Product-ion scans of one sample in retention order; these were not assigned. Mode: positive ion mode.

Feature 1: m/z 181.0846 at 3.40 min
strong (>30%): 159.971 181.083
medium (5-30%): 97.968 97.992 103.023 113.968 116.083 121.028 123.040 137.102 141.958 144.987 146.984 172.005

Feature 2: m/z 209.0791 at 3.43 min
strong (>30%): 209.080
medium (5-30%): 84.961 111.004 125.985 128.988 131.004 147.045 149.061 149.124 154.008 157.019 162.967 182.960 195.959

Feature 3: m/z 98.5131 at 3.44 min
strong (>30%): 87.006 96.008

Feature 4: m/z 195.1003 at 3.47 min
strong (>30%): 135.046 195.098
medium (5-30%): 81.070 109.961 124.046 127.028 128.021 136.052 138.069 142.953 143.036 154.940 154.969 157.010

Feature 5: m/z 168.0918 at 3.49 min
strong (>30%): 84.961 168.091
medium (5-30%): 81.071 103.044 109.066 118.095 121.052 123.080 125.988 129.023 141.070 146.044 147.036 148.076

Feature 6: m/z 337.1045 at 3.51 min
strong (>30%): 162.055
medium (5-30%): 85.029 136.933 159.029 194.949 201.029 202.047 235.102 248.888 285.029 296.105 312.987 316.119 337.101

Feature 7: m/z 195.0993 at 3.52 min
strong (>30%): 195.101
medium (5-30%): 76.041 91.056 111.049 135.047 153.906 153.950 154.047 172.979 178.013 181.081 184.096 188.925 190.959

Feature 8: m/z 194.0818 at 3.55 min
strong (>30%): 76.040 91.056
medium (5-30%): 92.063 116.993 119.051 135.042 162.049 163.062 167.025 167.048 169.962 178.089 189.931 194.083

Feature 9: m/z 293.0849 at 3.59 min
strong (>30%): 293.084
medium (5-30%): 112.053 121.066 161.020 176.941 201.960 202.102 210.062 211.055 217.984 234.051 244.967 271.060 279.035

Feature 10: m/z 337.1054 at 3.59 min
strong (>30%): 337.104
medium (5-30%): 149.098 150.979 163.034 185.012 189.073 192.889 192.986 203.934 212.009 224.990 306.917 319.392 335.145

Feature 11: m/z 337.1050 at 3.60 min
strong (>30%): 337.107
medium (5-30%): 127.076 149.015 171.095 179.103 183.035 205.098 242.078 243.944 264.984 288.889 292.911 310.896 322.136

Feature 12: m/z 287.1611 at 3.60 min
strong (>30%): 110.078 120.084 137.137 145.051 157.110 159.081 162.115 165.063 184.078 193.980 196.114 212.142 241.984 254.161

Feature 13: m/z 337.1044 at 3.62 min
strong (>30%): 337.109
medium (5-30%): 128.990 144.054 159.963 160.900 161.072 181.096 189.077 213.105 248.985 249.102 256.887 293.956 320.996

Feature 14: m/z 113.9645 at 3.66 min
strong (>30%): 113.964
medium (5-30%): 75.043 77.999 81.998 90.950 91.002 93.019 98.018 100.006 100.945

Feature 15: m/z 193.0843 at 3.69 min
strong (>30%): 193.084
medium (5-30%): 107.050 107.963 112.032 119.027 133.067 133.103 135.044 140.062 141.979 150.939 151.945 152.953 169.961

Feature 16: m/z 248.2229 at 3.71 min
strong (>30%): 106.089 248.220
medium (5-30%): 88.075 107.086 128.982 139.007 144.998 161.881 165.965 173.014 178.041 185.989 203.117 243.103

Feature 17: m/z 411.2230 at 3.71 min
strong (>30%): 133.090 411.221
medium (5-30%): 87.049 89.061 123.047 125.059 151.941 155.071 181.080 204.997 216.867 225.107 360.975 361.165

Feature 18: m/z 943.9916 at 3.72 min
strong (>30%): 943.992
medium (5-30%): 314.868 323.084 349.964 391.032 398.883 459.514 462.844 540.717 568.160 574.902 778.915 790.896 808.040

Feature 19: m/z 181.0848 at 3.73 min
strong (>30%): 97.968 113.964 123.042 141.962 159.968 181.084
medium (5-30%): 79.053 96.972 131.974 134.073 146.999 154.946 161.994 179.072

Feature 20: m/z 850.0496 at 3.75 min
strong (>30%): 808.000
medium (5-30%): 155.983 245.938 297.959 331.933 338.001 429.897 530.524 655.968 675.787 675.967 695.990 808.996 850.046

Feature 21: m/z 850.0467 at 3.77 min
strong (>30%): 807.998
medium (5-30%): 222.963 297.930 299.926 391.941 403.957 491.872 543.961 563.958 675.977 809.007 810.002 850.046
weak (<5%): 248.917

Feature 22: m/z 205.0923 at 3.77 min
strong (>30%): 205.090
medium (5-30%): 100.994 109.068 117.056 123.085 134.958 139.004 145.048 151.977 157.017 163.026 175.030 179.039 183.083

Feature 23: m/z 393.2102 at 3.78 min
strong (>30%): 393.209
weak (<5%): 111.007 130.048 149.025 211.103 216.068 244.024 255.880 277.014 311.049 370.138 372.858 390.195 391.059

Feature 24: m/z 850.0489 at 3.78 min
strong (>30%): 807.998
medium (5-30%): 211.112 227.928 319.934 489.857 564.710 571.903 581.935 675.994 809.001 850.055
weak (<5%): 276.969 675.234 810.003

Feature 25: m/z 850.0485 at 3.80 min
strong (>30%): 808.001
medium (5-30%): 245.939 675.987 809.009 850.052
weak (<5%): 150.998 217.997 243.944 246.926 481.954 655.619 693.996 809.390 809.992

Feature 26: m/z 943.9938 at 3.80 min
strong (>30%): 943.987
medium (5-30%): 126.058 194.887 199.133 389.343 403.881 433.210 553.011 655.019 713.571 729.420 754.781 804.935 909.156

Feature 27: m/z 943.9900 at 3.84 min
strong (>30%): 943.989
medium (5-30%): 184.956 205.031 340.946 371.826 382.911 388.262 462.798 499.987 522.691 616.154 659.986 675.382 718.890

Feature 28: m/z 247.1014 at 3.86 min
strong (>30%): 247.102
medium (5-30%): 75.982 113.035 123.082 126.056 130.045 152.056 166.017 167.992 172.059 208.056 213.044 225.093 228.205

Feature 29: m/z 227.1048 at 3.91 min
strong (>30%): 227.105
medium (5-30%): 94.018 121.069 136.930 139.049 144.961 161.065 163.008 163.946 175.028 184.989 198.018 205.095 216.059

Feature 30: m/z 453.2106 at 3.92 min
strong (>30%): 451.221 453.212
medium (5-30%): 104.102 177.032 199.029 206.973 215.117 276.991 285.117 334.952 341.237 368.901 393.204 427.140

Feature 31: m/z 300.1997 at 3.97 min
strong (>30%): 123.116 193.139 300.200
medium (5-30%): 102.092 122.027 137.131 145.052 194.136 212.064 236.990 244.927 245.067 280.053 281.246

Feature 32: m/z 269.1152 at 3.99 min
strong (>30%): 269.116
medium (5-30%): 145.018 161.063 189.043 207.057 247.102
weak (<5%): 139.050 144.043 152.055 175.033 195.192 208.978 225.090 245.113

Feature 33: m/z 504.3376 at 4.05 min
strong (>30%): 504.342
medium (5-30%): 144.027 191.022 202.954 220.947 253.116 255.998 314.072 321.019 393.984 429.923 431.076 433.026 459.268

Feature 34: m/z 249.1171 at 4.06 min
strong (>30%): 249.113
medium (5-30%): 125.096 139.006 141.099 148.058 151.077 163.032 163.074 205.092 207.062 226.923 227.099 233.076 235.951

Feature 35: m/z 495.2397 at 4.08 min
strong (>30%): 111.044 495.241
medium (5-30%): 128.988 190.945 207.056 226.039 249.034 274.882 298.078 318.831 328.360 349.056 368.773 372.961

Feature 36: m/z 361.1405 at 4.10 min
strong (>30%): 255.113 273.125 301.118 361.140
medium (5-30%): 199.086 201.098 213.102 227.124 240.090 241.100 274.124 315.139 333.143 343.125

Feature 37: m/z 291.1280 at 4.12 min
strong (>30%): 291.126
medium (5-30%): 126.045 139.054 145.017 161.066 207.052 216.084 225.095 269.114 277.098
weak (<5%): 152.062 163.029 233.070 251.089

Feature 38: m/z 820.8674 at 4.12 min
strong (>30%): 820.870
medium (5-30%): 84.046 129.067 129.102 172.071 186.122 187.070 189.091 198.086 217.084 232.137 505.226 705.813 762.328

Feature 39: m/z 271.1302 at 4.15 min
strong (>30%): 271.131
medium (5-30%): 161.068 163.029 183.083 189.045 207.053 233.068 249.118
weak (<5%): 145.019 174.988 197.085 218.098 227.107 251.083

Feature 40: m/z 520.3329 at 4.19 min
strong (>30%): 89.061 133.086 177.113 503.306 520.332
medium (5-30%): 174.093 175.099 178.117 221.140 223.151 415.259 498.511 504.311 507.989

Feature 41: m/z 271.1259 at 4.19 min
strong (>30%): 271.130
medium (5-30%): 99.048 109.101 138.869 157.058 161.065 166.088 174.077 179.044 179.109 185.052 232.069 233.073 234.151

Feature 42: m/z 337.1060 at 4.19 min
strong (>30%): 337.107
medium (5-30%): 123.040 125.097 130.065 137.027 137.062 149.011 152.963 181.080 187.056 198.074 204.129 274.929 306.130

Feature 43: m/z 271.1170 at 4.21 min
strong (>30%): 271.115
medium (5-30%): 105.000 149.016 159.008 164.035 187.007 189.042 190.981 191.096 216.033 230.139 246.984 253.057 253.262

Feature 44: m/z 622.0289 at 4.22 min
strong (>30%): 622.030
medium (5-30%): 540.006
weak (<5%): 229.921 245.937 246.924 247.932 248.919 267.941 274.936 289.943 393.970 475.994 477.986 558.013

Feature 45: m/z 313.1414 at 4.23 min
strong (>30%): 313.142
medium (5-30%): 189.045 291.126
weak (<5%): 89.062 139.052 145.015 160.059 161.068 174.073 183.079 207.059 233.070 269.114 277.096

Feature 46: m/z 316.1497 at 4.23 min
strong (>30%): 316.149
medium (5-30%): 149.058 314.141
weak (<5%): 89.061 120.049 123.079 128.982 133.088 136.930 140.053 233.068 237.037 261.134 292.137

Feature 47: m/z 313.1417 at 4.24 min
strong (>30%): 313.139
medium (5-30%): 189.043 277.094 291.129
weak (<5%): 89.063 139.049 145.024 149.057 153.050 161.071 163.027 181.038 259.118 269.114

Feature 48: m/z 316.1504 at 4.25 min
strong (>30%): 316.150
medium (5-30%): 91.066 111.045 149.062 163.028 166.975 191.024 216.993 242.076 257.026 261.133 282.072 298.247 314.145

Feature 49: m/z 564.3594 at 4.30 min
strong (>30%): 89.061 133.088 547.331 548.341 564.359
medium (5-30%): 177.113 221.138 223.141 265.164 309.193 353.211 444.986 503.311 549.329

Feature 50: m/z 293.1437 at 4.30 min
strong (>30%): 293.142
medium (5-30%): 116.040 147.070 148.058 148.956 149.068 156.988 165.094 174.071 193.964 215.058 232.138 233.068 291.133

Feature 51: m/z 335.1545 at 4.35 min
strong (>30%): 335.155
medium (5-30%): 189.044 233.072 313.141
weak (<5%): 89.062 111.043 145.018 155.068 181.063 204.087 251.075 260.110 271.058 291.133

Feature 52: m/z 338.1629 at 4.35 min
strong (>30%): 338.164
medium (5-30%): 133.087 336.158
weak (<5%): 89.058 111.044 129.057 193.006 196.952 236.970 237.039 246.968 265.962 282.975 336.654

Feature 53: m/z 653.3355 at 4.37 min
strong (>30%): 653.336
medium (5-30%): 89.062 591.360
weak (<5%): 133.087 177.114 256.067 309.194 391.986 397.245 405.121 421.824 459.286 466.887 592.360

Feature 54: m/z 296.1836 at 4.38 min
strong (>30%): 89.061 102.069 133.088 177.113
medium (5-30%): 80.056 111.077 124.080 134.093 146.097 155.100 159.101 164.106 221.139
weak (<5%): 87.046

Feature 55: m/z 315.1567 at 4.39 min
strong (>30%): 315.156
medium (5-30%): 189.046
weak (<5%): 89.060 144.080 145.018 165.078 183.081 215.060 218.100 233.072 251.081 271.130 277.099 293.140

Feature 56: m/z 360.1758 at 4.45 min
strong (>30%): 360.176
weak (<5%): 89.061 133.083 152.005 228.027 230.114 277.097 337.147 349.191 349.690 350.197 357.174 357.669 358.170

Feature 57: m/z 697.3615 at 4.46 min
strong (>30%): 697.361
weak (<5%): 87.043 89.061 133.086 155.070 177.113 309.199 338.957 416.901 547.349 635.381 636.388 677.391 694.405

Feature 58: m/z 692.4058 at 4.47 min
strong (>30%): 133.088 675.378 692.403
medium (5-30%): 83.051 89.062 155.068 177.113 178.121 239.149 635.380 636.390 657.358 676.385 689.306

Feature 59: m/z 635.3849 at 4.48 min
strong (>30%): 89.061 133.087 177.113 635.384
medium (5-30%): 87.045 131.071 175.100 221.140 265.165 309.190 397.242
weak (<5%): 134.090 327.204 353.218

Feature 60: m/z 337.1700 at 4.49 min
strong (>30%): 337.170
medium (5-30%): 89.062 166.090 233.073 277.099 315.156
weak (<5%): 133.086 161.066 177.114 188.107 189.044 218.098 227.108 240.114

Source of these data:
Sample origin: Mus musculus
Acquired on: maXis 4G
Material: portal vein blood plasma
Extract: methanol
Setting: specific-pathogen-free
Dose: undiluted
Title: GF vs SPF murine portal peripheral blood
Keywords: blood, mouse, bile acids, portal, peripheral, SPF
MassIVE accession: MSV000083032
